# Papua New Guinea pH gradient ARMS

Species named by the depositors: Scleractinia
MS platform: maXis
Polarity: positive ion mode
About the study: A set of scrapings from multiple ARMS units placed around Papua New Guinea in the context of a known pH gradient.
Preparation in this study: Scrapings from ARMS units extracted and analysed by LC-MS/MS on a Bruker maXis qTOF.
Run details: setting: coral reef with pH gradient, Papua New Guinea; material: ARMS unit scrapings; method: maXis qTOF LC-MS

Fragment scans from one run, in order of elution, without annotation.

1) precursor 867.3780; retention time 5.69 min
#M/Z, Intensity %
203.0508, 10
215.1332, 5
288.9819, 6
310.2468, 5
346.8948, 6
388.1207, 5
431.7270, 6
437.1896, 6
437.2567, 9
438.1430, 7
438.1977, 6
446.8932, 6
451.2835, 10
452.2014, 6
453.1691, 100
453.2430, 9
454.1657, 31
455.1686, 25
456.7835, 6
578.7961, 6
600.8495, 6
608.8765, 6
624.8267, 6
700.2464, 6
765.7767, 8
826.3699, 6
827.4916, 7
864.3725, 7

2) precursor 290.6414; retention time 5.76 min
#M/Z, Intensity %
104.1069, 46
105.1110, 16
110.9746, 17
112.0195, 16
112.9917, 24
119.0167, 16
124.9983, 47
129.0720, 15
136.9295, 23
139.0318, 17
158.0376, 17
162.9454, 43
168.0838, 20
180.9573, 23
181.0260, 35
183.0312, 20
184.0741, 98
188.0586, 28
198.8277, 15
210.9654, 26
228.9794, 24
236.9759, 14
239.1161, 15
240.1008, 100
241.1036, 15
249.0715, 14
261.1915, 18
282.1650, 18

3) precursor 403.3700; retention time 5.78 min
#M/Z, Intensity %
96.0849, 7
109.1005, 6
112.0765, 5
114.0914, 20
115.0904, 4
117.0695, 5
125.1060, 5
127.0318, 5
135.0940, 5
143.1175, 100
144.1194, 9
147.1173, 6
149.1301, 5
158.9773, 6
159.0752, 4
161.1376, 5
163.1319, 4
181.0861, 4
191.1832, 5
192.9619, 6
196.1180, 4
235.0927, 6
281.1933, 4
289.9235, 6
360.2843, 4
366.2242, 6
401.3092, 10
403.3658, 4

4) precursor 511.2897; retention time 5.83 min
#M/Z, Intensity %
104.1074, 21
109.0026, 11
149.1275, 8
168.0744, 8
176.9930, 12
180.0669, 11
184.0694, 10
185.0819, 9
199.0269, 10
201.1608, 10
203.0508, 9
215.1740, 9
236.9360, 8
258.1100, 11
275.0860, 11
323.2305, 11
354.1416, 8
379.1863, 8
411.2464, 8
417.2208, 11
418.2254, 8
436.2126, 8
440.0200, 8
447.1791, 9
453.2090, 7
478.2022, 9
505.2252, 9
511.2892, 100

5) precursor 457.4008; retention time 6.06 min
#M/Z, Intensity %
112.0740, 9
114.0581, 9
116.0710, 50
121.1001, 10
130.1051, 9
141.1372, 8
158.0812, 26
184.0789, 10
221.1322, 8
227.1267, 8
228.1086, 8
247.2594, 10
265.1399, 9
302.9257, 8
319.2250, 7
336.3295, 9
355.1086, 8
355.3449, 8
376.1312, 9
380.3146, 18
387.1882, 11
398.3262, 68
399.2202, 10
399.3358, 18
411.7310, 8
413.4126, 7
443.2740, 10
457.4003, 100

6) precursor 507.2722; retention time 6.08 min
#M/Z, Intensity %
104.1073, 8
105.1071, 5
105.1234, 3
106.0457, 3
109.1003, 6
123.1170, 5
125.0968, 3
138.1344, 3
141.1310, 3
165.1617, 7
168.0748, 3
176.9945, 9
184.0741, 100
185.0754, 5
195.0039, 87
197.0077, 5
221.2274, 5
258.1059, 3
269.0431, 5
284.2252, 3
311.2542, 3
313.2761, 50
313.3149, 3
314.2754, 12
321.2449, 3
325.2682, 5
445.2699, 3
507.2672, 4

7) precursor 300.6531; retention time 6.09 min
#M/Z, Intensity %
93.0792, 24
107.0894, 24
109.1056, 23
123.1179, 28
129.0677, 26
136.9294, 22
137.1397, 24
152.0045, 25
155.0176, 21
162.9440, 29
167.0186, 21
181.0380, 28
197.0836, 25
214.9410, 22
228.9786, 100
229.9794, 24
231.0430, 22
232.1333, 29
246.9902, 23
254.9577, 21
258.0207, 27
258.1227, 23
280.0767, 25
281.1735, 24
282.0753, 23
282.1113, 22
286.0062, 22
296.1136, 24

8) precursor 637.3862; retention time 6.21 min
#M/Z, Intensity %
138.0217, 6
155.0097, 5
220.9373, 13
233.0897, 6
234.0863, 10
287.0699, 5
289.1537, 100
290.1534, 17
291.1522, 14
291.1916, 6
301.1268, 5
307.1643, 18
311.2462, 5
313.1099, 5
322.0863, 5
375.2126, 13
408.3896, 5
435.2858, 8
453.1662, 6
461.7046, 5
509.2649, 8
524.2327, 6
556.4876, 5
561.1262, 5
568.3494, 6
577.3361, 5
617.4357, 5
629.1414, 5

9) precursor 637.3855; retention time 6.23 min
#M/Z, Intensity %
104.1134, 9
127.0315, 11
177.0352, 11
184.0805, 12
194.9348, 12
211.1264, 12
229.0500, 10
242.9470, 10
262.9244, 9
285.1342, 11
289.0120, 11
289.1550, 100
290.1588, 9
301.0646, 9
313.2754, 10
362.9287, 11
365.1957, 11
369.1961, 13
371.2386, 9
385.9003, 20
432.8560, 11
435.1944, 11
438.8347, 11
454.2217, 13
466.1840, 9
532.3335, 11
535.2440, 10
598.2515, 9

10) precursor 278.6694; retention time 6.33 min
#M/Z, Intensity %
104.1060, 100
105.1099, 22
112.9909, 71
118.9219, 17
131.0039, 21
136.9328, 19
137.0065, 14
139.0278, 14
145.0148, 15
154.9381, 21
162.9453, 41
172.9543, 34
180.9580, 19
181.9571, 13
184.0730, 90
185.0794, 20
192.9601, 65
198.9626, 28
208.0025, 39
210.9690, 69
226.0146, 40
228.9804, 35
236.9811, 38
240.0345, 23
244.0321, 17
254.9921, 42
258.0451, 15
276.0504, 24

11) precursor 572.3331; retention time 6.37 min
#M/Z, Intensity %
104.1074, 46
105.1049, 3
184.0738, 9
184.1817, 3
223.1286, 3
230.9308, 2
297.0146, 3
412.1554, 3
423.2222, 9
424.2331, 3
426.2122, 2
445.2700, 100
446.2715, 35
446.3878, 2
447.2759, 5
457.1753, 3
464.3349, 2
466.9803, 2
469.2530, 3
472.2678, 3
485.1976, 3
486.1990, 2
497.1838, 2
504.3448, 58
505.3509, 11
506.3433, 3
508.3529, 3
563.1894, 3

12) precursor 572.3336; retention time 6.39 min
#M/Z, Intensity %
104.1069, 39
105.1089, 5
135.0083, 4
182.9977, 4
184.0745, 10
185.0756, 4
211.0689, 4
215.0340, 5
220.9636, 4
257.2344, 5
300.9166, 4
309.1226, 5
322.2760, 4
348.2491, 5
353.0789, 4
409.7949, 4
423.2226, 25
445.2700, 100
446.2762, 36
447.2750, 10
464.1802, 4
469.2426, 6
485.1894, 6
504.3421, 39
505.3445, 17
509.2594, 4
520.2964, 5
555.4513, 4

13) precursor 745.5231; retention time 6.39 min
#M/Z, Intensity %
104.1072, 23
126.0868, 20
268.9906, 17
309.1366, 13
380.1754, 16
445.3327, 15
472.2588, 13
472.9250, 17
482.3616, 15
483.3822, 15
504.3412, 100
505.3406, 40
540.8813, 15
552.2430, 18
585.4753, 13
594.1607, 20
595.1702, 14
596.1746, 14
613.8712, 17
617.4760, 15
621.1807, 13
662.2940, 15
684.2502, 17
697.2742, 19
729.8442, 26
742.0085, 18
742.5444, 20
743.0202, 19

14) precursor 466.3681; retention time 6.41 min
#M/Z, Intensity %
124.9985, 9
150.0671, 68
162.0987, 9
168.0786, 100
169.0794, 9
176.9505, 9
194.9293, 9
196.9211, 9
213.9583, 10
224.1043, 8
224.1430, 8
266.1711, 10
296.2936, 24
324.2078, 8
327.2913, 62
328.2841, 8
330.2486, 8
381.2936, 9
389.1796, 8
395.8152, 9
397.2181, 8
405.2827, 9
407.2040, 8
433.2247, 13
435.1945, 11
448.3564, 19
464.3769, 8
466.3658, 43

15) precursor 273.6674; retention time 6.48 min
#M/Z, Intensity %
97.1000, 15
104.1079, 43
112.9899, 23
118.9196, 16
123.1167, 14
125.0020, 26
130.0256, 23
131.0010, 14
136.9312, 31
139.0275, 34
144.9359, 15
159.0524, 25
162.8751, 18
162.9506, 71
166.0680, 15
172.9470, 17
180.9586, 57
183.0758, 14
184.0753, 100
192.9587, 30
198.9634, 18
208.0038, 16
210.9682, 18
216.9803, 15
228.9750, 18
255.0018, 34
255.2370, 16
258.0458, 14

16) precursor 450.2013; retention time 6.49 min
#M/Z, Intensity %
133.1004, 4
136.9251, 5
148.9574, 5
184.0708, 12
219.0036, 6
238.1907, 4
244.0311, 5
251.1551, 6
252.1591, 5
277.1396, 5
278.0283, 5
289.0360, 7
300.0575, 5
313.1824, 4
331.2008, 5
338.0815, 5
346.2835, 6
373.2804, 4
381.0567, 4
406.1610, 6
432.1948, 8
443.2028, 6
445.7958, 6
447.3883, 5
448.1646, 6
448.3374, 5
448.3837, 5
450.1962, 100

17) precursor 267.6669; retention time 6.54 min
#M/Z, Intensity %
74.0730, 25
98.9819, 27
104.1069, 100
112.9914, 63
118.9201, 19
131.0018, 37
136.9288, 27
137.9396, 20
139.0308, 22
162.9471, 38
164.9461, 19
172.9491, 38
184.0745, 66
185.0760, 19
191.0721, 22
192.9527, 19
195.0373, 19
197.0883, 29
198.9665, 65
203.0162, 19
207.1114, 20
208.0071, 19
210.9682, 52
216.9755, 21
220.1767, 24
236.9813, 31
246.9990, 20
251.0534, 19

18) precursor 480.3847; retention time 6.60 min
#M/Z, Intensity %
104.1061, 32
109.0061, 8
140.0679, 9
150.0685, 52
151.0704, 6
157.0654, 5
166.0584, 5
168.0781, 100
169.0762, 12
184.0724, 31
199.0406, 7
224.1104, 6
240.0982, 5
253.1233, 5
298.1569, 7
310.3091, 5
366.2686, 5
406.3486, 7
435.2438, 5
437.2432, 5
456.8122, 5
458.2212, 10
459.2357, 5
459.2766, 7
460.3538, 5
462.3696, 8
463.3652, 10
480.3842, 48

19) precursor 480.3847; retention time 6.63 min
#M/Z, Intensity %
104.1071, 22
109.0065, 10
115.0729, 9
124.8315, 7
125.0940, 7
135.1213, 6
150.0668, 28
151.0728, 6
166.0618, 13
167.8806, 6
168.0792, 100
169.0818, 8
179.0691, 6
184.0755, 21
223.0951, 9
231.8261, 8
296.0164, 7
330.1071, 12
341.2937, 7
351.1248, 6
377.2657, 6
382.2570, 6
437.1931, 6
462.3715, 15
463.3660, 9
478.2490, 7
478.3752, 6
480.3780, 58

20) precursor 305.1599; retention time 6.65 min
#M/Z, Intensity %
98.0965, 6
104.1055, 7
107.0848, 5
119.0933, 7
131.0850, 13
146.1023, 5
148.1130, 7
150.1009, 8
158.0372, 7
159.1173, 5
173.0067, 7
185.0761, 7
188.1127, 6
191.1080, 7
192.9557, 7
236.9907, 6
239.1217, 6
243.0088, 5
243.2105, 9
247.1337, 8
250.1683, 9
255.1283, 8
271.0928, 8
279.2534, 7
296.0575, 6
303.1555, 7
303.1848, 7
305.1571, 100

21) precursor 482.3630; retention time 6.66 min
#M/Z, Intensity %
104.1064, 100
105.1103, 14
109.0066, 27
123.1208, 11
125.0006, 12
143.0870, 13
150.0677, 99
165.0357, 12
167.0642, 15
168.0796, 74
170.0825, 25
184.0741, 72
194.9402, 13
209.0896, 11
216.0649, 14
224.0948, 14
308.2861, 13
319.2954, 11
341.3091, 25
342.3051, 21
377.2001, 13
402.1961, 11
420.2116, 14
462.3745, 28
463.3535, 14
480.3333, 13
480.3803, 48
482.3691, 25

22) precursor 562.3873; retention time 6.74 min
#M/Z, Intensity %
104.1067, 62
105.1124, 21
233.0555, 7
262.9235, 12
271.9953, 7
288.9209, 8
317.2050, 10
324.8858, 8
335.2151, 9
337.1673, 8
369.1355, 12
406.2493, 9
422.8372, 12
426.1133, 8
431.2764, 9
435.3113, 9
448.8263, 8
458.8317, 8
459.2830, 9
500.2856, 8
503.3075, 100
504.3153, 50
505.3121, 8
505.4491, 8
507.2448, 12
545.2083, 11
560.4059, 8
562.3820, 14

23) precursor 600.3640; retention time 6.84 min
#M/Z, Intensity %
104.1072, 81
186.0199, 12
192.9450, 12
223.2056, 11
230.9365, 10
263.1925, 14
266.0576, 9
290.0417, 9
334.2100, 11
341.3055, 9
342.3062, 10
395.2221, 11
397.2283, 14
398.9059, 14
452.2604, 17
471.2773, 12
473.2408, 13
473.3013, 100
474.3043, 49
475.3011, 13
509.7982, 10
528.3238, 10
532.3730, 63
532.4672, 13
533.3740, 22
534.3777, 17
559.3084, 12
597.3080, 11

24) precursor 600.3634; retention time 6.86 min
#M/Z, Intensity %
104.1072, 29
105.1068, 10
120.0031, 9
121.1000, 8
158.9621, 8
219.1184, 8
250.9722, 9
333.1522, 9
341.3055, 8
348.2312, 8
384.6742, 8
395.2338, 8
418.9421, 10
433.2499, 12
437.2399, 8
451.2630, 12
452.2787, 7
473.3000, 100
474.3014, 29
487.2007, 7
494.2809, 7
502.7858, 7
516.3663, 8
516.4025, 7
532.3735, 60
533.3766, 18
535.3920, 8
597.3665, 8

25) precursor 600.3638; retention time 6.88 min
#M/Z, Intensity %
104.1074, 29
105.1109, 6
175.1445, 5
184.0750, 7
200.9605, 6
223.0867, 10
252.9810, 6
260.1407, 7
262.9376, 8
328.8832, 7
356.9072, 6
376.9188, 5
387.0863, 5
417.2371, 5
434.2281, 5
451.2555, 6
452.2553, 6
459.2827, 5
462.3210, 7
473.3002, 100
474.3026, 14
475.2779, 13
476.7976, 6
495.3037, 8
496.7707, 7
514.2836, 6
532.3782, 43
533.3735, 15

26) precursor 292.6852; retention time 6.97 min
#M/Z, Intensity %
86.0919, 20
98.9819, 25
104.1061, 64
112.9908, 31
121.0192, 28
130.0212, 22
131.0057, 49
136.9313, 23
149.0402, 44
154.9415, 22
158.0302, 24
159.0551, 29
180.9584, 35
184.0741, 100
184.1115, 20
192.9556, 55
198.9632, 21
210.9678, 20
228.9796, 40
236.9841, 37
237.1386, 22
244.0274, 46
250.2573, 21
254.1479, 22
258.0387, 36
274.7432, 20
275.1725, 42
292.6862, 60

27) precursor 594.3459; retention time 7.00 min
#M/Z, Intensity %
104.1072, 100
137.1022, 13
163.1139, 11
198.9680, 9
202.0821, 8
218.9682, 8
235.1260, 9
262.9247, 10
268.0221, 16
270.0275, 9
279.0413, 11
286.2211, 9
287.0331, 8
367.2223, 9
407.0237, 8
422.2318, 8
437.2442, 7
446.2623, 7
463.2544, 8
471.2904, 9
473.2607, 8
474.3196, 8
489.2626, 13
490.2937, 9
491.2328, 10
507.2403, 9
548.3400, 8
556.3427, 8

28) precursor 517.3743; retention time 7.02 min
#M/Z, Intensity %
104.1033, 10
158.9645, 13
176.9955, 10
236.1584, 9
242.1103, 6
243.1643, 9
245.9841, 7
246.9464, 7
329.2043, 8
369.2422, 7
373.3031, 8
376.8452, 7
429.2834, 20
430.2820, 18
439.2936, 8
443.0641, 11
457.3048, 20
458.2262, 6
459.2364, 9
459.2846, 10
459.3299, 9
497.1696, 7
503.2274, 8
510.3823, 11
512.9437, 6
514.4052, 8
515.3328, 11
517.3692, 100

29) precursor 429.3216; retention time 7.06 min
#M/Z, Intensity %
149.0960, 8
149.1130, 3
158.8041, 3
158.9621, 11
162.0406, 8
168.0849, 6
177.0672, 8
209.1506, 6
215.1888, 7
226.9559, 5
235.1322, 6
242.2097, 5
249.1030, 9
250.9376, 4
275.1522, 7
281.1898, 8
302.8669, 8
311.2923, 4
319.2145, 6
342.2734, 4
345.1550, 6
347.1470, 5
352.6977, 5
382.2310, 6
409.3520, 5
423.2017, 4
426.1135, 5
429.3186, 100

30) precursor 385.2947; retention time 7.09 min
#M/Z, Intensity %
107.9663, 12
118.0772, 11
123.1146, 10
142.0870, 10
147.0449, 8
148.0844, 8
189.0206, 13
199.1058, 7
206.9347, 7
216.0861, 9
273.2541, 9
278.0517, 11
287.1177, 7
300.3302, 5
320.2965, 7
324.3267, 9
327.2471, 12
331.1721, 9
343.2020, 10
353.1652, 8
385.2940, 100

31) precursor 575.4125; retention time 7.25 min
#M/Z, Intensity %
104.1065, 19
109.1023, 19
146.9836, 19
184.0786, 17
185.0547, 16
200.9518, 17
220.9248, 15
243.9469, 15
249.1434, 14
262.0313, 21
285.2082, 15
288.9236, 20
296.1880, 18
301.9389, 15
311.2497, 14
323.9426, 14
358.1975, 17
369.3427, 24
420.8298, 18
461.2086, 16
471.2899, 15
490.1257, 15
513.2726, 15
515.3075, 42
515.3623, 20
517.3159, 16
545.3749, 17
575.4080, 100

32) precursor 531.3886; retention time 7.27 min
#M/Z, Intensity %
104.1066, 21
120.9686, 8
123.1183, 10
169.0278, 12
176.9903, 10
194.9297, 8
204.0303, 9
239.9630, 8
250.1940, 9
301.1339, 9
307.1835, 8
327.1098, 10
342.9030, 8
354.2651, 11
390.2603, 10
395.1348, 10
405.2709, 8
413.1736, 8
426.2651, 8
468.8653, 11
469.2957, 9
469.3481, 12
473.2998, 20
474.2804, 10
475.3212, 8
489.2953, 10
499.3065, 11
531.3890, 100

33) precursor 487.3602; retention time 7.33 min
#M/Z, Intensity %
115.0880, 14
121.0979, 17
126.0934, 16
147.0808, 15
158.9641, 15
203.0364, 13
212.9319, 18
226.9525, 15
235.1197, 17
244.2174, 12
252.9115, 14
265.9082, 13
274.1096, 15
298.0988, 18
326.8577, 12
331.2982, 17
367.1761, 15
393.1274, 13
413.1531, 18
425.4106, 15
427.2269, 16
435.0367, 24
446.4930, 15
468.1973, 23
484.2571, 16
485.2035, 18
485.2835, 14
487.3586, 100

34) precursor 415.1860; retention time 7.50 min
#M/Z, Intensity %
113.0009, 7
119.0847, 9
142.0226, 13
142.0535, 11
148.0034, 23
149.1322, 10
167.0360, 11
169.0820, 13
183.0621, 11
293.1884, 14
300.1260, 8
315.1591, 10
325.2082, 9
325.2657, 10
341.1890, 13
344.1974, 12
345.9571, 6
347.1950, 100
347.4126, 6
348.2016, 10
348.2448, 6
349.1851, 6
350.2904, 9
376.0495, 12
397.1743, 10
413.2360, 15
413.2906, 8
413.3808, 18

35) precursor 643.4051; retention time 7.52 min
#M/Z, Intensity %
104.1032, 13
139.0945, 9
141.1346, 12
165.9215, 8
219.0179, 11
270.1370, 14
311.2319, 12
334.9302, 8
341.1808, 100
342.1859, 20
342.3278, 11
343.1852, 19
347.2000, 30
348.2075, 9
357.2375, 10
360.1850, 10
368.9053, 10
386.2168, 10
423.1597, 8
446.2194, 13
474.8042, 15
497.3022, 10
501.3312, 11
505.4212, 9
547.3840, 11
578.3307, 10
585.3393, 10
596.2375, 11

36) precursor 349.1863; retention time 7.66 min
#M/Z, Intensity %
119.0850, 9
136.1230, 13
198.9626, 7
207.0377, 10
214.9262, 12
233.0860, 10
256.9250, 6
265.1433, 13
275.1027, 15
289.1614, 6
303.1968, 10
305.1831, 13
333.0689, 15
349.1831, 100

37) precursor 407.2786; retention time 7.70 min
#M/Z, Intensity %
136.9346, 12
141.0440, 14
149.0196, 26
169.0461, 15
175.0709, 18
206.9089, 16
227.1839, 20
247.1689, 14
260.0672, 11
281.1699, 28
282.1862, 19
285.0778, 11
295.1541, 42
296.1509, 12
296.2229, 14
316.1959, 11
317.2017, 12
326.2470, 11
328.2919, 15
372.4583, 13
390.3276, 20
398.1992, 11
407.2742, 100

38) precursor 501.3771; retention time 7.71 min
#M/Z, Intensity %
107.9663, 11
123.1190, 13
144.0103, 8
158.9697, 10
226.9537, 8
249.1911, 9
252.9151, 11
282.9012, 8
298.8903, 9
299.1995, 32
300.0474, 5
300.1957, 10
329.2012, 12
365.1129, 5
365.1699, 12
365.3258, 8
401.2949, 7
405.2394, 8
435.1954, 6
442.2316, 10
459.3352, 7
460.8849, 13
461.3464, 8
464.2963, 7
468.8013, 8
498.3382, 6
498.6093, 6
501.3751, 100

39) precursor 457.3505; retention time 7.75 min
#M/Z, Intensity %
104.1055, 13
124.9520, 10
125.0566, 12
166.8899, 8
172.0845, 11
177.1653, 8
179.1070, 9
184.0683, 11
216.9236, 10
220.9371, 12
246.1750, 8
262.9185, 9
269.1476, 8
269.1868, 9
272.9121, 7
295.1518, 7
295.2001, 9
313.2078, 8
326.2686, 8
329.3494, 8
370.8661, 6
371.1766, 6
389.2943, 9
390.2609, 7
423.2060, 9
454.2355, 7
455.2688, 8
457.3445, 100

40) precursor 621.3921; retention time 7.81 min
#M/Z, Intensity %
153.0885, 13
158.9699, 15
175.1080, 17
178.0927, 16
220.9315, 11
226.9533, 15
235.1387, 18
265.9609, 13
309.1686, 11
313.1778, 10
331.2667, 14
336.9304, 15
339.1625, 14
355.2105, 13
373.2157, 14
383.2945, 11
433.3545, 14
463.2811, 11
467.2950, 23
467.3379, 15
515.3504, 13
517.2904, 13
529.3270, 17
530.3168, 11
558.8909, 13
605.3961, 14
606.4003, 11
621.3923, 100

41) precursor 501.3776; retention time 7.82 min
#M/Z, Intensity %
107.9685, 8
110.0735, 5
129.9896, 4
158.9599, 15
218.9157, 13
299.1980, 13
304.9142, 10
307.1877, 14
343.1250, 10
367.1468, 10
387.1341, 13
420.2475, 12
431.3475, 4
433.2840, 8
435.2332, 8
435.3204, 9
443.1617, 15
445.2643, 14
482.3379, 7
483.3394, 9
501.3755, 100

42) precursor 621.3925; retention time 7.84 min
#M/Z, Intensity %
104.1056, 18
120.0796, 12
216.9295, 11
226.9501, 11
262.9199, 11
267.0426, 13
284.1042, 12
292.9132, 12
293.1824, 11
294.8921, 8
334.9022, 9
347.1992, 12
349.2086, 24
351.2120, 8
439.3196, 8
443.2368, 11
449.4131, 9
451.2629, 10
467.2910, 9
473.3585, 15
521.1901, 9
529.3362, 9
540.0076, 9
562.2549, 10
577.3232, 12
588.3207, 17
619.4429, 11
621.3928, 100

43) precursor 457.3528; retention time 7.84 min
#M/Z, Intensity %
107.9664, 10
115.0541, 14
121.1024, 14
129.9918, 12
156.9613, 11
163.1447, 13
179.0725, 11
198.9711, 5
210.0498, 7
217.0292, 9
231.1427, 11
241.1055, 13
265.9608, 9
285.0948, 10
287.1380, 11
289.1548, 7
342.2737, 8
343.1764, 10
343.2021, 8
344.3460, 4
345.2218, 15
349.2083, 7
361.1954, 8
383.1930, 9
389.2669, 6
397.3381, 13
423.2307, 9
457.3512, 100

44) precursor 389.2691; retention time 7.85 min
#M/Z, Intensity %
127.0363, 15
127.1103, 12
157.0560, 19
157.1009, 14
161.0997, 33
166.0301, 15
171.0367, 11
172.9472, 12
181.0968, 11
183.0356, 12
189.0481, 12
194.9992, 10
226.0575, 10
229.0717, 12
231.0759, 15
231.1336, 11
233.1257, 12
249.0967, 12
271.1069, 11
285.1216, 14
323.1523, 11
342.0859, 18
343.1934, 100
344.1927, 25
345.2034, 19
361.2033, 39
363.2007, 11
365.1938, 13

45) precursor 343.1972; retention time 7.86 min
#M/Z, Intensity %
97.9683, 11
105.0108, 11
105.0700, 12
107.0849, 25
112.9925, 12
115.0026, 11
119.0835, 11
128.0586, 11
129.0718, 11
131.0138, 11
141.0164, 11
145.0315, 14
161.1339, 15
166.0303, 14
169.0276, 12
175.0822, 11
181.0562, 16
209.0495, 14
209.0840, 18
211.0660, 22
212.0702, 11
223.0675, 12
235.1562, 12
241.1188, 11
245.0821, 12
259.1399, 11
288.1735, 11
343.1932, 100

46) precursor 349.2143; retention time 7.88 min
#M/Z, Intensity %
94.0723, 63
100.9896, 88
109.0649, 92
119.0869, 73
130.0709, 100
131.0851, 85
133.1049, 49
159.1125, 53
173.0960, 60
201.0873, 77
207.1004, 26
214.0048, 79
223.0895, 75
223.1609, 52
228.9898, 53
240.0738, 63
288.2445, 53
340.2325, 79
347.1984, 48

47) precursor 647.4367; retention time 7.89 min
#M/Z, Intensity %
143.0087, 2
184.0760, 3
239.9721, 3
299.1133, 3
319.2531, 2
327.2151, 7
328.2300, 3
340.6805, 3
340.8164, 4
341.8643, 3
343.1393, 5
343.1941, 100
343.2667, 4
343.3412, 3
343.6882, 3
344.1997, 21
345.1961, 7
345.8777, 3
349.2117, 7
361.2063, 25
362.2061, 4
363.2019, 4
387.1877, 3
430.1813, 3
458.1834, 3
543.2345, 3
564.1664, 2
630.1252, 3

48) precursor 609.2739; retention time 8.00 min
#M/Z, Intensity %
116.1088, 11
123.9462, 9
200.8365, 8
200.9554, 29
201.9577, 11
226.9546, 26
286.9388, 10
336.9363, 13
369.1967, 9
377.8817, 12
405.1871, 9
407.2648, 9
427.2604, 8
531.2334, 19
535.2219, 9
549.2494, 8
559.2322, 16
571.2228, 8
577.2318, 10
578.2458, 12
589.2955, 11
591.2499, 24
592.2760, 14
593.2717, 15
595.2479, 9
606.3811, 15
607.3879, 22
609.2717, 100

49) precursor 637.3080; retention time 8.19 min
#M/Z, Intensity %
125.0053, 20
158.9621, 14
189.1710, 12
226.9497, 26
243.9348, 14
251.1678, 18
279.0680, 12
288.9617, 13
295.1105, 12
337.0292, 13
341.1844, 13
353.2697, 16
355.8779, 17
363.2303, 32
364.2325, 13
393.0887, 31
414.0401, 12
431.2227, 18
473.1805, 14
527.1584, 14
552.3600, 12
558.2456, 14
561.2244, 11
563.2316, 12
576.3236, 11
581.2416, 100
582.2426, 38
584.2593, 12

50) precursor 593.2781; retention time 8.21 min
#M/Z, Intensity %
103.0379, 3
116.1087, 3
184.0706, 5
217.0639, 3
226.9526, 3
255.8890, 3
301.2236, 4
308.9193, 3
381.1923, 3
393.3801, 3
425.2014, 3
455.2956, 4
459.2832, 3
468.8177, 3
506.2319, 3
509.3172, 3
521.3252, 3
531.2460, 5
532.3658, 3
533.2560, 11
535.2582, 8
551.2561, 4
561.2725, 4
564.2752, 3
565.2787, 4
591.2466, 3
591.4565, 3
593.2747, 100

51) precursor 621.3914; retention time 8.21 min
#M/Z, Intensity %
158.9669, 8
200.9519, 9
216.0594, 9
216.1149, 13
226.9554, 9
237.1044, 9
262.9256, 13
279.1474, 9
280.9959, 9
311.2955, 9
319.1927, 9
330.9134, 9
349.2112, 11
367.1876, 9
413.2182, 13
431.9209, 10
435.3897, 10
443.3029, 10
454.8456, 9
467.2930, 19
485.9053, 9
529.3350, 17
530.3199, 9
563.3568, 23
601.4394, 10
607.8599, 9
618.4771, 10
621.3922, 100
